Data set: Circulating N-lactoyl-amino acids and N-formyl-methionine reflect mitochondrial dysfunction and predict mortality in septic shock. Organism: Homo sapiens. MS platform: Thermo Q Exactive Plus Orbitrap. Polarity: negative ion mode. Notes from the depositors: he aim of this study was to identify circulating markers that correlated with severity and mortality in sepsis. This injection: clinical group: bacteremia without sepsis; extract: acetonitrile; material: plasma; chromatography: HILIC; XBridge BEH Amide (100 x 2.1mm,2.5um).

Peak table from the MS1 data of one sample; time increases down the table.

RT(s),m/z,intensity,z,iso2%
356,616.019,2.2e5,-,-
356,176.044,2.1e5,-,-
356,833.485,2.0e5,-,-
356,88.563,1.6e5,-,-
357,318.069,3.9e5,-,-
357,961.548,2.1e5,-,-
357,340.050,2.0e5,-,-
357,986.011,2.0e5,-,-
357,131.035,1.8e5,-,-
358,961.046,7.4e5,-,-
358,141.934,7.3e5,-,-
358,599.064,4.6e5,-,-
358,619.020,2.8e5,-,-
358,673.028,1.4e5,-,-
359,517.060,8.8e5,-,-
359,350.045,7.8e5,-,-
359,268.042,7.0e5,-,-
359,432.047,6.8e5,-,-
359,514.050,4.7e5,-,-
359,144.025,4.3e5,-,-
359,211.030,3.9e5,-,-
359,377.055,2.5e5,-,-
359,293.034,2.5e5,-,-
359,126.017,2.0e5,-,-
360,295.052,5.1e5,-,-
360,681.067,2.7e5,-,-
361,108.007,2.1e5,-,-
361,459.059,2.0e5,-,-
363,275.038,5.0e5,-,-
363,118.041,1.8e5,-,-
363,114.020,1.5e5,-,-
364,401.055,8.2e5,-,-
364,132.030,3.0e5,-,-
364,154.012,2.8e5,-,-
364,292.011,1.4e5,-,-
365,802.953,2.0e5,-,-
365,71.014,2.0e5,-,-
366,174.088,9.6e5,-,-
366,119.017,9.4e5,-,-
366,146.046,8.5e5,-,-
366,332.084,4.2e5,-,-
366,414.087,3.6e5,-,-
366,250.031,2.8e5,-,-
367,338.095,4.9e5,-,-
367,155.033,3.4e5,-,-
368,141.042,6.9e5,-,-
368,411.991,5.3e5,-,-
368,140.109,4.7e5,-,-
368,606.970,4.1e5,-,-
368,100.010,3.8e5,-,-
368,304.846,3.6e5,-,-
368,770.976,1.9e5,-,-
368,504.972,1.9e5,-,-
368,105.038,1.6e5,-,-
370,586.974,8.0e5,-,-
370,961.047,7.6e5,-,-
370,680.957,6.5e5,-,-
370,594.990,5.3e5,-,-
370,533.991,4.6e5,-,-
370,305.000,4.6e5,-,-
370,647.972,4.0e5,-,-
370,223.005,3.9e5,-,-
370,885.964,3.7e5,-,-
370,553.988,3.5e5,-,-
370,688.974,3.4e5,-,-
370,222.909,3.4e5,-,-
370,472.037,3.3e5,-,-
370,223.038,2.7e5,-,-
370,429.024,2.4e5,-,-
370,673.028,2.3e5,-,-
370,263.020,2.3e5,-,-
370,955.987,2.2e5,-,-
370,386.773,2.2e5,-,-
370,183.064,1.6e5,-,-
370,763.462,1.5e5,-,-
370,354.016,1.4e5,-,-
371,721.959,3.9e5,-,-
371,686.017,3.7e5,-,-
371,639.956,2.5e5,-,-
372,140.993,9.0e5,-,-
372,803.962,3.6e5,2,-
372,850.023,3.4e5,-,-
372,920.046,3.3e5,-,-
372,729.974,3.2e5,-,-
372,140.008,2.0e5,-,-
372,886.468,1.6e5,-,-
372,174.037,1.5e5,-,-
373,791.982,9.4e5,-,-
373,844.964,8.9e5,1,-
373,762.961,8.8e5,-,-
373,143.024,8.7e5,-,-
373,780.000,8.3e5,-,-
373,985.008,8.2e5,-,-
373,778.993,7.5e5,-,-
373,860.994,6.1e5,-,-
373,127.997,6.0e5,-,-
373,832.983,5.4e5,-,-
373,616.497,5.4e5,-,-
373,575.496,5.1e5,-,-
373,751.481,4.1e5,-,-
373,635.991,3.9e5,-,-
373,553.013,3.7e5,-,-
373,79.451,3.7e5,-,-
373,727.019,3.7e5,-,-
373,966.959,3.6e5,-,-
373,809.022,3.4e5,-,-
373,792.483,3.3e5,-,-
373,884.956,3.1e5,-,-
373,96.759,2.8e5,-,-
373,587.476,2.5e5,-,-
373,387.277,2.4e5,-,-
373,741.956,2.3e5,-,-
373,73.002,2.2e5,-,-
373,226.027,1.9e5,-,-
373,897.945,1.8e5,-,-
373,534.494,1.7e5,-,-
373,82.114,1.7e5,-,-
373,691.193,1.5e5,-,-
374,710.480,4.8e5,-,-
374,545.973,3.4e5,-,-
374,815.943,2.8e5,-,-
374,856.943,2.3e5,-,-
374,101.011,1.3e5,-,-
375,532.983,9.1e5,-,-
375,101.061,7.9e5,-,-
375,450.980,7.8e5,-,-
375,368.976,7.3e5,-,-
375,81.991,4.7e5,-,-
375,185.076,3.3e5,-,-
375,598.955,2.8e5,-,-
376,204.971,7.7e5,-,-
376,286.974,5.9e5,-,-
376,104.036,5.4e5,-,-
376,516.952,2.9e5,-,-
376,164.978,2.8e5,-,-
376,434.949,2.4e5,-,-
376,352.946,2.2e5,-,-
376,113.036,9.4e4,-,-
378,155.046,6.9e5,-,-
378,131.046,5.9e5,-,-
378,87.009,5.4e5,-,-
378,174.088,3.4e5,-,-
378,261.059,3.3e5,-,-
378,141.036,2.5e5,-,-
378,348.141,2.1e5,-,-
378,348.998,1.4e5,-,-
378,127.051,1.4e5,-,-
378,177.040,1.0e5,-,-
378,136.052,9.4e4,-,-
378,196.983,7.7e4,-,-
379,101.061,8.1e5,-,-
379,581.044,6.5e5,-,-
379,515.098,6.0e5,1,-
379,129.019,4.8e5,-,-
379,117.019,4.2e5,-,-
379,347.003,3.4e5,-,-
379,166.984,3.1e5,-,-
379,457.031,2.7e5,-,-
379,117.016,2.7e5,-,-
379,131.083,2.3e5,-,-
379,221.067,1.9e5,-,-
379,539.033,1.8e5,-,-
379,293.176,1.7e5,-,-
379,111.009,1.5e5,-,-
379,283.029,1.4e5,-,-
379,621.036,1.4e5,-,-
379,99.009,1.3e5,-,-
379,357.029,1.1e5,-,-
379,605.005,1.1e5,-,-
379,121.044,1.1e5,-,-
379,583.043,1.1e5,-,-
379,97.030,8.8e4,-,-
379,368.986,7.3e4,-,-
379,163.025,5.9e4,-,-
379,440.999,5.9e4,-,-
379,94.005,4.5e4,-,-
379,201.088,4.1e4,-,-
379,110.072,4.0e4,-,-
380,671.077,9.2e5,1,34
380,132.030,8.3e5,-,-
380,693.058,5.1e5,1,-
380,190.036,4.8e5,-,-
380,166.015,4.7e5,-,-
380,147.030,3.8e5,-,-
380,351.009,3.7e5,-,-
380,135.027,3.5e5,-,-
380,146.046,3.3e5,-,-
380,395.056,3.3e5,-,-
380,342.000,3.2e5,-,-
380,431.023,2.6e5,1,-
380,115.004,2.6e5,-,-
380,122.025,2.4e5,-,-
380,247.094,2.3e5,-,-
380,261.109,2.2e5,-,-
380,78.265,2.0e5,-,-
380,201.026,2.0e5,-,-
380,240.001,1.8e5,-,-
380,175.072,1.7e5,-,-
380,88.988,1.6e5,-,-
380,253.032,1.3e5,-,-
380,160.061,1.2e5,-,-
380,391.001,1.1e5,-,-
380,90.019,1.0e5,-,-
380,189.088,1.0e5,-,-
380,212.065,1.0e5,-,-
380,110.009,9.7e4,-,-
380,220.065,8.9e4,-,-
380,223.057,7.9e4,-,-
380,112.040,5.1e4,-,-
380,94.030,4.6e4,-,-
381,310.054,2.0e5,-,-
381,178.072,1.4e5,-,-
381,227.005,5.8e4,-,-
381,117.056,5.0e4,-,-
381,88.004,4.0e4,-,-
382,141.036,1.8e5,-,-
382,196.054,1.4e5,-,-
382,376.119,9.2e4,-,-
382,710.970,4.1e4,-,-
383,396.115,3.2e5,-,-
383,188.939,1.1e5,-,-
383,283.264,8.6e4,-,-
383,141.936,6.6e4,-,-
383,228.932,6.3e4,-,-
383,141.040,6.0e4,-,-
383,157.994,6.0e4,-,-
383,227.087,5.7e4,-,-
383,199.170,4.8e4,-,-
383,138.999,4.8e4,-,-
383,156.050,4.1e4,-,-
383,644.997,4.0e4,-,-
385,100.986,8.2e5,-,-
385,368.976,2.7e5,-,-
385,352.946,1.9e5,-,-
385,144.976,1.4e5,-,-
385,182.989,1.2e5,-,-
385,114.933,1.2e5,-,-
385,532.983,1.0e5,-,-
385,157.123,9.3e4,-,-
385,474.941,9.2e4,-,-
385,540.913,6.9e4,-,-
385,127.948,6.4e4,-,-
385,114.980,6.4e4,-,-
385,598.956,5.9e4,-,-
385,126.905,5.8e4,-,-
385,344.958,5.2e4,-,-
385,122.968,4.7e4,-,-
386,233.078,8.3e5,1,-
386,255.060,2.8e5,-,-
386,255.048,1.7e5,-,-
386,450.980,1.6e5,-,-
386,434.949,1.6e5,-,-
386,516.952,1.2e5,-,-
386,392.938,1.0e5,-,-
386,277.042,9.9e4,-,-
386,310.935,9.3e4,-,-
386,162.960,7.0e4,-,-
386,622.917,5.6e4,-,-
386,359.045,4.5e4,-,-
387,353.149,7.3e5,-,-
387,185.076,4.8e5,-,-
387,105.038,2.7e5,-,-
387,416.145,2.3e5,-,-
387,270.943,1.9e5,-,-
387,508.219,1.6e5,-,-
387,389.126,1.4e5,-,-
387,171.041,1.4e5,-,-
387,285.989,1.3e5,-,-
387,352.146,9.7e4,-,-
387,335.139,8.8e4,-,-
387,458.910,6.1e4,-,-
387,556.944,5.5e4,-,-
387,391.123,5.2e4,-,-
387,325.114,4.8e4,-,-
388,172.958,8.5e5,-,-
388,413.171,2.9e5,-,-
388,229.093,2.4e5,-,-
388,118.041,1.4e5,-,-
388,435.152,8.8e4,-,-
388,149.055,6.7e4,-,-
388,123.048,6.5e4,-,-
388,174.955,5.4e4,-,-
388,376.907,5.1e4,-,-
388,499.219,4.6e4,-,-
388,384.951,4.2e4,-,-
388,156.998,4.1e4,-,-
388,412.167,4.0e4,-,-
388,137.996,4.0e4,-,-
390,194.906,3.7e5,-,-
390,182.032,3.5e5,-,-
390,365.988,9.8e4,-,-
390,173.957,8.1e4,-,-
390,220.945,7.5e4,-,-
390,141.075,6.0e4,-,-
390,232.979,5.7e4,-,-
390,302.948,5.2e4,-,-
390,232.925,4.7e4,-,-
390,183.016,4.6e4,-,-
390,368.920,4.3e4,-,-
390,184.073,4.1e4,-,-
391,344.006,4.5e5,-,-
391,274.105,3.5e5,-,-
391,318.020,9.8e4,-,-
391,124.040,5.1e4,-,-
392,114.933,3.2e5,-,-
392,236.078,2.0e5,-,-
392,424.880,9.2e4,-,-
392,484.808,7.9e4,-,-
392,382.869,7.2e4,-,-
392,103.004,6.9e4,-,-
392,394.005,6.7e4,-,-
392,238.093,5.3e4,-,-
392,99.009,4.9e4,-,-
393,178.963,8.4e5,-,-
393,336.859,7.5e5,-,-
393,238.891,6.2e5,-,-
393,260.873,5.2e5,-,-
393,79.957,4.9e5,-,-
393,411.020,3.6e5,1,-
393,632.204,3.6e5,1,-
393,218.905,3.5e5,-,-
393,358.841,2.9e5,-,-
393,342.876,2.1e5,-,-
393,112.052,2.1e5,-,-
393,380.823,1.9e5,-,-
393,402.805,1.7e5,-,-
393,230.031,1.7e5,-,-
393,120.938,1.6e5,-,-
393,232.883,1.5e5,-,-
393,433.002,1.5e5,1,-
393,180.942,1.2e5,-,-
393,544.736,1.1e5,-,-
393,136.953,9.5e4,-,-
393,90.010,9.3e4,-,-
393,254.865,7.0e4,-,-
393,262.869,6.3e4,-,-
393,95.952,5.8e4,-,-
393,161.948,5.8e4,-,-
393,106.041,5.6e4,-,-
393,123.902,5.2e4,-,-
393,418.779,5.2e4,-,-
393,202.941,4.9e4,-,-
393,223.082,3.9e4,-,-
394,134.916,1.3e5,-,-
394,227.104,1.2e5,-,-
394,143.915,9.1e4,-,-
394,142.051,5.7e4,-,-
396,85.030,8.2e5,-,-
396,282.948,2.6e5,-,-
396,240.938,2.2e5,-,-
396,322.941,1.3e5,-,-
396,276.847,7.9e4,-,-
396,92.026,7.6e4,-,-
396,454.984,7.0e4,-,-
396,149.009,6.4e4,-,-
396,200.986,5.8e4,-,-
396,298.922,5.3e4,-,-
397,135.030,8.4e5,-,-
397,116.929,7.8e5,-,-
397,194.906,5.5e5,-,-
397,155.046,4.0e5,-,-
397,107.046,3.5e5,-,-
397,165.040,3.4e5,-,-
397,147.030,2.3e5,-,-
397,147.041,1.8e5,-,-
397,134.018,1.0e5,-,-
397,195.906,8.6e4,-,-
397,117.929,7.4e4,-,-
398,373.010,4.0e5,-,-
398,203.067,2.5e5,-,-
398,166.014,2.5e5,-,-
398,96.009,1.4e5,-,-
398,93.010,1.4e5,-,-
398,174.013,8.2e4,-,-
398,248.023,6.9e4,-,-
398,130.087,6.6e4,-,-
399,209.030,8.6e4,-,-
400,348.999,2.2e5,-,-
402,203.104,7.8e5,-,-
402,73.030,5.8e5,-,-
402,114.056,5.3e5,-,-
402,86.024,4.8e5,-,-
402,201.088,3.5e5,-,-
402,101.048,3.3e5,-,-
402,123.545,2.3e5,-,-
402,74.025,2.0e5,-,-
403,157.098,7.3e5,-,-
403,292.100,7.0e5,-,-
403,643.104,6.6e5,1,-
403,293.812,6.5e5,-,-
403,989.104,5.4e5,-,-
403,347.003,4.7e5,-,-
403,215.067,4.7e5,-,-
403,625.114,4.5e5,-,-
403,82.259,4.4e5,-,-
403,77.298,4.3e5,-,-
403,169.977,3.6e5,-,-
403,168.006,3.2e5,-,-
403,244.001,3.2e5,-,-
403,73.023,3.0e5,-,-
